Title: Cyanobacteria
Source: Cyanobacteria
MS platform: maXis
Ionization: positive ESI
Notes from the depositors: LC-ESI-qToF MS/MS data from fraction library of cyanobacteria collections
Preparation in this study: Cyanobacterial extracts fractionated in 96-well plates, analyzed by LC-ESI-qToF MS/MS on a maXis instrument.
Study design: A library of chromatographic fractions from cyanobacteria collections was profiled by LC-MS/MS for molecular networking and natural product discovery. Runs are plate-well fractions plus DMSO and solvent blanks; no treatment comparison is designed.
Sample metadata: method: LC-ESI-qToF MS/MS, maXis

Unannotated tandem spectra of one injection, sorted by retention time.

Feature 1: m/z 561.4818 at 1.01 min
+++ (above 40% of base peak) | 561.4845
+ (below 10%) | 173.1342 322.8590 386.1082 390.9883 431.2804 442.8047 466.5369 468.3009 484.3099 489.9101 497.1919 519.2643 523.7819 529.7517 530.7783 531.3286 532.8711 542.9702 549.4819 559.2824 559.3798

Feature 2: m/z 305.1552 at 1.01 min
+++ (above 40% of base peak) | 305.1565
++ (10-40%) | 303.1407
+ (below 10%) | 96.0832 118.0683 130.9982 151.9836 154.9247 178.0204 182.0257 185.1177 187.1276 199.0422 219.8890 226.0282 229.1084 254.2086 265.0207 266.9096 271.1072 280.7032 282.0987 290.9650

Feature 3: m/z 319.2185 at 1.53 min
+++ (above 40% of base peak) | 162.9730 240.9853
++ (10-40%) | 180.9822
+ (below 10%) | 116.0036 116.9658 123.1185 137.0060 148.9541 158.9258 161.0630 164.9618 165.9898 178.9270 179.9827 188.9286 198.9935 242.9813 317.1769

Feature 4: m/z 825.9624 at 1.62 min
+++ (above 40% of base peak) | 825.9641
++ (10-40%) | 821.9872
+ (below 10%) | 142.0955 223.0905 235.0721 327.9312 346.9133 358.8921 364.0408 422.8491 459.8974 538.2637 581.9379 641.8583 646.3738 653.2128 654.6677 659.1206 686.7180 691.8227 693.9531 813.3690

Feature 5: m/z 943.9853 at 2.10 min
+++ (above 40% of base peak) | 943.9888
++ (10-40%) | 941.4894
+ (below 10%) | 278.2114 458.8613 469.9431 687.8298 776.7567 789.8906 797.2066 801.1955 810.3472 839.3243 843.6079 844.9506 850.4831 863.0597 941.0010

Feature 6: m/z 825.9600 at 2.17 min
+++ (above 40% of base peak) | 825.9683
+ (below 10%) | 229.0602 245.9195 263.8944 304.8897 313.9140 333.9121 431.9915 565.9639 579.1257 581.9238 583.9342 693.9426 694.0024 695.9497 696.9678 716.6122

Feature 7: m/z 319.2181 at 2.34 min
+++ (above 40% of base peak) | 162.9725 240.9853
++ (10-40%) | 180.9822 241.9906 242.9846
+ (below 10%) | 91.1067 116.9680 158.8557 163.1281 163.9985 164.9668 166.9657 172.0935 185.1265 211.1335 213.9682 217.1560 222.0100 232.8164 259.0022 277.0442 295.9012

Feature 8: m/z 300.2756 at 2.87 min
+++ (above 40% of base peak) | 300.2767
++ (10-40%) | 282.1398
+ (below 10%) | 140.1422 147.1161 157.1007 159.1173 162.9714 167.0657 178.9481 183.0706 209.1225 219.0938 219.1392 223.0894 233.1160 249.1442 257.2523 258.0014 261.1854 273.1209 281.1397 298.1419

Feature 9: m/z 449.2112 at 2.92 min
+++ (above 40% of base peak) | 447.1980 449.2130
++ (10-40%) | 161.0970 171.9733 181.0816 215.1020 265.0676 279.1215 281.1333 292.0997 338.1364 355.1823 361.1306 370.1340 375.1801 383.1261 401.1348 403.1720 413.2989 434.2249 447.0483 447.2885

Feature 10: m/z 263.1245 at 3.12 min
+++ (above 40% of base peak) | 261.1288 263.1246
++ (10-40%) | 121.1011 133.1017 142.0742 152.0498 179.0680 181.1249 187.0757 187.1120 189.1244 190.1313 196.8911 199.0968 201.1233 203.0773 203.1775 204.1806 217.0861 217.1201 245.1584
+ (below 10%) | 175.0727

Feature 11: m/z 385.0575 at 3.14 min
+++ (above 40% of base peak) | 305.1356
++ (10-40%) | 193.0830 301.0963 306.1403 383.1112 385.0569
+ (below 10%) | 76.9344 112.0994 119.0889 131.0460 139.0191 157.1032 174.1358 205.0502 237.1144 259.0994 281.0366 285.1099 326.9841 338.0595 347.0644 383.0569

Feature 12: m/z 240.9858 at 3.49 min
+++ (above 40% of base peak) | 162.9727
++ (10-40%) | 128.0358 162.1052 180.9830 224.1619
+ (below 10%) | 78.0398 81.8924 123.1207 143.0365 147.0824 148.0955 150.1368 160.1172 162.9348 163.9806 167.0350 168.0448 181.0710 183.0311 198.9939 222.0158 239.0921

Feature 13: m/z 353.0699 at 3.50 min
+++ (above 40% of base peak) | 353.0696
++ (10-40%) | 105.0702 135.1163 273.1441 275.1580 287.1650 289.1767 333.1341 350.1866
+ (below 10%) | 107.0809 152.0571 159.0889 192.1535 193.1258 197.0219 229.0781 231.9910 249.1600 253.1846 264.0623 264.1659 289.2902

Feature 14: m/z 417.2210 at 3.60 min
+++ (above 40% of base peak) | 415.2066 417.2232
++ (10-40%) | 179.0680 259.1271 273.1819 275.1265 329.1649 330.1803 337.0708 339.0757 369.1544 401.2511 414.1913
+ (below 10%) | 175.1115 233.1078 253.1149 264.0947 283.1301 313.0822 317.1427 369.1927 383.2250

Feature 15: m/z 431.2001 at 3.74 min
+++ (above 40% of base peak) | 429.3654 431.2055
++ (10-40%) | 216.0545 219.0961 273.1078 287.1582 289.1396 291.1216 299.1207 301.1369 319.1505 327.1533 329.1810 347.1555 353.0719 357.2005 385.1594 386.1622 397.1935 399.2122 413.1917 429.2616

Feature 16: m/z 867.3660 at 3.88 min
+++ (above 40% of base peak) | 453.1675
++ (10-40%) | 437.1915 438.1917 454.1710 455.1665
+ (below 10%) | 196.9892 240.1579 245.1147 258.0398 374.8890 387.8029 437.2477 439.2038 449.2159 450.2138 451.2955 453.2441 456.1737 508.1362 526.9698 615.3200 615.6706

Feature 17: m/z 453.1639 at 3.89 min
+++ (above 40% of base peak) | 453.1639
++ (10-40%) | 95.0869 121.1000 139.0423 152.9861 173.1313 175.0666 193.0539 257.0689 277.1731 296.7848 306.1591 308.6679 319.1432 350.1381 375.1645 378.1754 398.1667 416.1438 417.2079 422.7958 433.2163

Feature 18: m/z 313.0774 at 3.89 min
+++ (above 40% of base peak) | 313.0782
++ (10-40%) | 117.0681 119.0866 147.0780 147.1113 157.1003 159.0829 173.0960 215.1427 216.1490 249.1479 271.1282 295.0682 297.0688
+ (below 10%) | 82.8986 105.0661 181.1084 182.1105 189.0433 200.1131 231.1356 279.9132

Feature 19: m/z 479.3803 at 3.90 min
+++ (above 40% of base peak) | 479.3828
++ (10-40%) | 113.0474 129.0488 266.0873
+ (below 10%) | 48.0674 106.0721 107.0912 119.0904 121.1040 135.1117 140.9874 147.0124 147.1089 179.0360 209.1197 267.0654 279.1978 318.1379 339.1507 391.0428 420.3155 421.0543

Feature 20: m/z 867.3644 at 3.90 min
+++ (above 40% of base peak) | 453.1656
++ (10-40%) | 437.1896 438.1985 454.1664
+ (below 10%) | 382.1838 449.2061 455.1676 456.1669

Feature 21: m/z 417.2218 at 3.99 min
+++ (above 40% of base peak) | 119.0859 371.1788 417.2227
++ (10-40%) | 330.1741 399.2089 415.2004
+ (below 10%) | 135.0798 137.0922 219.1057 233.1142 234.1248 245.1118 273.1503 282.1454 285.1459 301.1413 331.1794 333.1613 372.1885 400.2179 403.2404 415.2410

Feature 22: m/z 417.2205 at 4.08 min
+++ (above 40% of base peak) | 371.1807 415.2019 417.2225
++ (10-40%) | 133.0608 219.1003 231.1008 234.1226 245.1090 259.1306 275.1271 285.1432 290.1497 293.1327 329.1362 330.1748 343.1894 362.1661 372.1838 388.1834 399.2114 400.2104 401.2316

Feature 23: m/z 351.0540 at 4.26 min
+++ (above 40% of base peak) | 349.1986 351.0565
++ (10-40%) | 119.0869 231.1371 271.1306 291.9161 331.1829 332.0774
+ (below 10%) | 108.0883 149.0999 151.0698 164.0851 174.1043 181.0282 187.1084 195.1057 203.1057 204.1053 206.0861 275.0965 300.1096 310.0964

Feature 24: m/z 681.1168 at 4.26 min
+++ (above 40% of base peak) | 351.0556 353.0536
++ (10-40%) | 352.0576 354.0593 371.0660
+ (below 10%) | 355.0670 369.0638 679.1099

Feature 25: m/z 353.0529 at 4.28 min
+++ (above 40% of base peak) | 351.0550 353.0549
+ (below 10%) | 105.0704 109.0629 127.0773 135.0771 148.9954 149.0999 155.0857 178.0788 191.1068 231.1371 252.1439 256.1796 271.1249 295.2100 297.1382 305.1601 319.2182 342.1225 350.1999 351.2213

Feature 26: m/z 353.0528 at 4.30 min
+++ (above 40% of base peak) | 351.0551 353.0539
+ (below 10%) | 271.1307 351.2057

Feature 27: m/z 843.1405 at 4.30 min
+++ (above 40% of base peak) | 522.0815 524.0828 531.0942 532.0910 677.1121 678.1099 678.6117 679.1104 679.6128 680.1136
++ (10-40%) | 512.0814 513.0776 514.0803 522.5875 523.0801 523.5875 530.5928 532.5939 533.0901 676.1172 677.6174 687.1237

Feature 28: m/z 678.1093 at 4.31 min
+++ (above 40% of base peak) | 351.0559 353.0537
++ (10-40%) | 352.0591 369.0661
+ (below 10%) | 354.0572 371.0637

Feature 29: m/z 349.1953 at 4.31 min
+++ (above 40% of base peak) | 331.0692 349.1958
++ (10-40%) | 329.0705 330.0787 332.0750
+ (below 10%) | 117.0734 122.1004 122.1158 141.0749 152.0522 158.9684 165.0923 171.0807 177.0975 189.1283 192.1398 197.1234 230.1306 249.1098 249.1443 271.1311 305.1693

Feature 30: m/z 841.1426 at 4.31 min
+++ (above 40% of base peak) | 521.5836 522.0822 523.0810 530.0898 531.0877 531.5928 532.0889 532.5906 676.6102 677.1146 677.6131 678.1129 678.6113 679.1127 679.6160
++ (10-40%) | 514.0757 521.0886 522.5876 523.5848 530.5883 680.1100 687.1257

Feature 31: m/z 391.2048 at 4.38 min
+++ (above 40% of base peak) | 351.0564 353.0540
++ (10-40%) | 352.0606 354.0587 369.0637 371.0628
+ (below 10%) | 193.0827 233.1142 357.2050 388.0664

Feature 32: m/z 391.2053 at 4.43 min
+++ (above 40% of base peak) | 345.1625 351.0538 353.0533
++ (10-40%) | 95.0327 149.0246 151.0356 189.0845 191.0696 193.0808 195.0973 205.0861 233.1155 309.1544 352.0612 354.0629 357.1999 369.0621 371.0645 391.2063
+ (below 10%) | 263.0868 332.0781 383.1340

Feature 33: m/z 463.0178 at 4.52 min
+++ (above 40% of base peak) | 463.0196
++ (10-40%) | 179.9880 205.1101 215.1575 219.1004 232.1275 232.9135 239.1140 256.9542 353.0621 373.2111 387.1802 421.3242 427.2353 428.2995
+ (below 10%) | 154.0687 215.1137 249.1476 290.0490 338.0963 343.9322 454.8795

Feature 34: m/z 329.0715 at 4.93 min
+++ (above 40% of base peak) | 249.1459 329.0751
++ (10-40%) | 171.1184 185.1274 201.1300 231.1335 250.1469
+ (below 10%) | 105.0706 119.0851 121.0999 137.1294 159.0990 198.9971 205.2355 216.0750 227.0914 243.9416 251.9732 263.0769 277.1765 291.2024 327.2304

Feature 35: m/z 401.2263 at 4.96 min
+++ (above 40% of base peak) | 259.1287 355.1855 401.2286
++ (10-40%) | 179.0668 219.0961 229.1223 260.1357 263.1286 274.1521 314.1850 331.1856 343.1884 356.1884 383.2162 384.2224 399.2092
+ (below 10%) | 154.0613 178.0951 218.1249 273.1445 278.0718 313.1713

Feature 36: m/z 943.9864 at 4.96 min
+++ (above 40% of base peak) | 943.9883
+ (below 10%) | 145.1004 161.0933 289.2394 292.0861 309.8195 363.8891 419.2393 479.2904 502.0046 608.3450 628.8362 644.3516 658.3495 707.1340 725.0649 751.0176 786.1248 796.3299 829.0009 837.9753 854.0558

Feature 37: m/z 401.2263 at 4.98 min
+++ (above 40% of base peak) | 259.1290 314.1848 355.1864 356.1890 383.2199 401.2292
++ (10-40%) | 149.0901 177.0833 179.0658 181.0844 219.1021 237.1131 260.1331 263.1235 274.1509 313.1711 315.1867 325.1684 326.1750 331.1854 343.1882 399.2113

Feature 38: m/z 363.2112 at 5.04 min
+++ (above 40% of base peak) | 363.2151
++ (10-40%) | 361.2343
+ (below 10%) | 105.0691 145.0979 147.0775 159.0838 159.1139 177.0867 181.0976 186.9150 197.1288 206.1069 207.1264 215.1514 256.1539 263.1252 290.1809 304.0629 315.1932 327.7005 361.1653 361.2021

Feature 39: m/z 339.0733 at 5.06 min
+++ (above 40% of base peak) | 257.1503 337.0756 339.0746
++ (10-40%) | 185.1366 258.1546 277.1795
+ (below 10%) | 111.0378 133.0982 137.0624 142.1571 171.1185 175.0745 191.1451 192.1258 217.0941 225.0058 234.9923 259.1566 263.1768 279.0743 281.0831 337.2325

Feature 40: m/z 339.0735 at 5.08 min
+++ (above 40% of base peak) | 257.1505 337.0755 339.0753
++ (10-40%) | 258.1516 277.1782
+ (below 10%) | 121.0690 121.1062 173.1287 187.1461 199.1453 214.0844 217.1569 227.1153 279.0762 281.0687 297.0839 299.9025 301.2205 319.2285 337.2312

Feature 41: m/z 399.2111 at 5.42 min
+++ (above 40% of base peak) | 399.2130
++ (10-40%) | 179.0682 219.0977 259.1327 267.1335 312.1721 313.1701 314.1926 315.1739 381.1933
+ (below 10%) | 121.1080 129.0736 137.0781 176.1161 206.0802 226.1321 227.1026 273.1423 291.1649 353.1702 354.1773 396.2133

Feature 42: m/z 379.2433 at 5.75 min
+++ (above 40% of base peak) | 379.2432
++ (10-40%) | 133.1112 157.1008 163.1203 172.1351 187.1491 217.1564 221.1241 235.1316 250.1536 257.1486 279.1558 297.0832 337.0767 339.0756 339.1959 377.2277
+ (below 10%) | 143.0681 189.0862 205.1157 263.1640 376.2165

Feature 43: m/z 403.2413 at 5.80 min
+++ (above 40% of base peak) | 219.0979 220.1009 274.1526 315.1562 403.2469
++ (10-40%) | 161.0932 167.0658 174.1095 183.0849 188.0541 217.1264 231.1330 275.1592 277.1599 303.1545 312.7583 316.1600 345.1807 384.1823 385.2333 387.2490 401.2222

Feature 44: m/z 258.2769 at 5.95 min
+++ (above 40% of base peak) | 258.2787
++ (10-40%) | 256.2967
+ (below 10%) | 48.9058 95.0851 133.0837 155.1476 179.9640 181.0817 183.0662 201.0885 220.2550 234.9315 237.0747 241.1522 247.8613

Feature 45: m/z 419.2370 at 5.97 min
+++ (above 40% of base peak) | 219.0988
++ (10-40%) | 118.0386 179.0673 220.1011 247.1296 273.1447 274.1511 383.2182 419.2374
+ (below 10%) | 178.0943 193.0829 194.0923 206.0852 229.1243 235.1316 246.1243 251.0879 261.1405 263.1342 333.1683 384.2250 417.2203

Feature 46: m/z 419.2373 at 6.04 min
+++ (above 40% of base peak) | 219.0988
++ (10-40%) | 178.0959 179.0679 207.0988 220.1025 247.1292 273.1436 287.1591 331.1505 419.2391
+ (below 10%) | 123.0427 180.0720 193.0812 194.0912 195.0961 235.0979 248.1324 274.1483 313.1411 332.1523 383.2129 385.2366

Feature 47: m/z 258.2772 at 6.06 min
+++ (above 40% of base peak) | 256.2994 258.2769
++ (10-40%) | 243.0780 256.2637
+ (below 10%) | 91.0078 159.1365 163.1507 167.0323 173.0475 175.1087 178.9933 180.9824 187.1681 197.1008 197.9751 198.9239 215.0025 221.1269 223.1528 229.1201 241.1952 255.2945

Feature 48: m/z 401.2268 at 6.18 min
+++ (above 40% of base peak) | 219.0979 401.2271
++ (10-40%) | 178.0947 179.0712 179.0974 181.0844 185.0931 259.1239 269.1493 272.1413 273.1399 301.1471 313.1395 321.2412 380.0744 399.2122 399.2479 399.3175
+ (below 10%) | 245.1415 343.2277 355.1725 363.1114

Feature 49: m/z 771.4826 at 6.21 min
+++ (above 40% of base peak) | 771.4834
++ (10-40%) | 401.2385 402.2237
+ (below 10%) | 105.0661 181.0816 190.0983 199.1375 222.1878 305.1433 313.1421 339.7192 377.2357 486.1990 515.1317 523.1486 671.6258 700.7291 710.4029 734.1926 751.3698 767.5487 769.4962

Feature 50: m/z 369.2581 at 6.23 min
+++ (above 40% of base peak) | 369.2593
++ (10-40%) | 301.1412
+ (below 10%) | 95.0462 139.0730 141.0914 145.1003 164.9862 181.0173 195.0805 204.1137 225.1552 237.1389 242.1544 281.1800 304.1602 310.9414 311.1555 314.1536 329.0855 337.0723 349.2152 352.2341

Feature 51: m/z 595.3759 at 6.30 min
+++ (above 40% of base peak) | 595.3785
++ (10-40%) | 157.0722 238.1483 245.1055 476.3540 585.2767
+ (below 10%) | 121.0997 161.0983 189.0927 229.0390 231.0947 233.0775 235.1298 276.1669 289.1379 317.1237 337.3172 493.2809 527.1848 539.3726 593.1945 593.4417

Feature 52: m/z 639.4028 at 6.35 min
+++ (above 40% of base peak) | 639.4071
+ (below 10%) | 116.0743 118.0790 161.0655 226.9775 233.1140 236.1502 239.1055 273.1423 284.1479 319.0724 333.1948 369.1890 377.2357 393.1790 485.7121 510.1437 554.3045 588.7629 631.9692 635.4812 637.4734

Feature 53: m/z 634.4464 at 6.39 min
+++ (above 40% of base peak) | 178.1319 195.0973 249.1129 329.8441 335.2625 338.0999 359.2232 380.3056 419.8874 437.1433 499.1638 617.4317 618.1375 634.4491
++ (10-40%) | 273.1129 289.1480 337.1893 349.1670 381.3091 391.1966 430.9165 446.0727

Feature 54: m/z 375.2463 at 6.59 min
+++ (above 40% of base peak) | 375.2493
++ (10-40%) | 119.0842 147.1171 159.1126 176.9863 191.0052 217.1568 223.0092 296.8639
+ (below 10%) | 125.0985 145.1054 157.1049 178.9865 199.1475 202.9979 219.1164 250.1192 279.0714 279.1714 297.0792 330.1299 373.1986

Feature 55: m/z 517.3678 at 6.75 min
+++ (above 40% of base peak) | 517.3662
++ (10-40%) | 264.9331 350.8835
+ (below 10%) | 133.0597 185.1292 211.0004 239.0214 257.1042 257.1839 263.1254 270.3147 273.1359 288.9451 330.2094 379.1515 436.1792 477.3145 489.9980 496.8633 498.4989 515.4119

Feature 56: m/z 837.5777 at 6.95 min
+++ (above 40% of base peak) | 837.5806
++ (10-40%) | 300.1302 341.2762 380.3188 381.3109 439.3860 440.3889 455.3846 567.2236 567.4336 607.4724 621.4679 645.4937 664.8914 727.2634 834.6463 835.5705
+ (below 10%) | 149.0974 273.1654 419.8792 541.0191 693.5093

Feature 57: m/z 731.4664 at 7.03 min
+++ (above 40% of base peak) | 377.2276
++ (10-40%) | 201.1704 378.2294
+ (below 10%) | 179.0628 203.1057 221.1953 258.9392 320.9059 365.3181 371.1265 375.2594 379.2348 388.2109 393.2029 405.1629 433.8466 455.3807 569.8909 665.1588 728.4106 729.0630 729.9123

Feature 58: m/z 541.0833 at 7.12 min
+++ (above 40% of base peak) | 498.4931 539.0905 541.0853
++ (10-40%) | 351.0541 353.0565 371.0618 418.0042 489.4885 498.5949 498.9952 507.5043 507.9993 510.5035 519.4894
+ (below 10%) | 163.1128 248.1778 313.2620 329.7936 464.2440 480.4866 486.6996 538.3101

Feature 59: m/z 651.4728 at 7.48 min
+++ (above 40% of base peak) | 235.1290 337.2348
++ (10-40%) | 236.1331 338.2347
+ (below 10%) | 335.2053 339.2362 439.3851

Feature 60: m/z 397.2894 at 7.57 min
+++ (above 40% of base peak) | 397.2920
++ (10-40%) | 319.2216
+ (below 10%) | 129.0602 133.0873 140.0180 170.0267 234.1208 241.1577 258.1199 262.9297 283.1022 298.3367 316.0650 321.2410 332.2776 348.1340 349.2340 358.2696 364.2917 365.0084 394.7828 395.0518

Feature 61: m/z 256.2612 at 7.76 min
+++ (above 40% of base peak) | 256.2628
+ (below 10%) | 109.1024 169.9774 170.0864 174.8956 181.1245 185.0398 190.9126 196.1857 197.0256 202.1199 207.1302 209.1284 210.1081 213.1625 220.1782 227.1485 229.1384 237.1761 238.1515 254.1546 254.1958

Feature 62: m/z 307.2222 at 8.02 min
+++ (above 40% of base peak) | 305.1551 307.2229
+ (below 10%) | 109.1004 137.1342 144.0715 164.1184 177.0552 177.9275 186.9180 193.0541 193.0790 194.1174 221.9359 230.9587 234.1118 237.8998 241.0071 258.8624 284.7590 285.1453 296.1752 305.2479

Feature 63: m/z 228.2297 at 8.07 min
+++ (above 40% of base peak) | 228.2336
++ (10-40%) | 210.2200
+ (below 10%) | 95.0859 113.0625 121.1043 135.1212 140.9971 149.1340 152.0549 153.0726 162.9783 163.9417 167.0764 178.1241 184.9886 186.9555 187.0406 210.1949 211.0961 212.2224 223.1503 226.1870
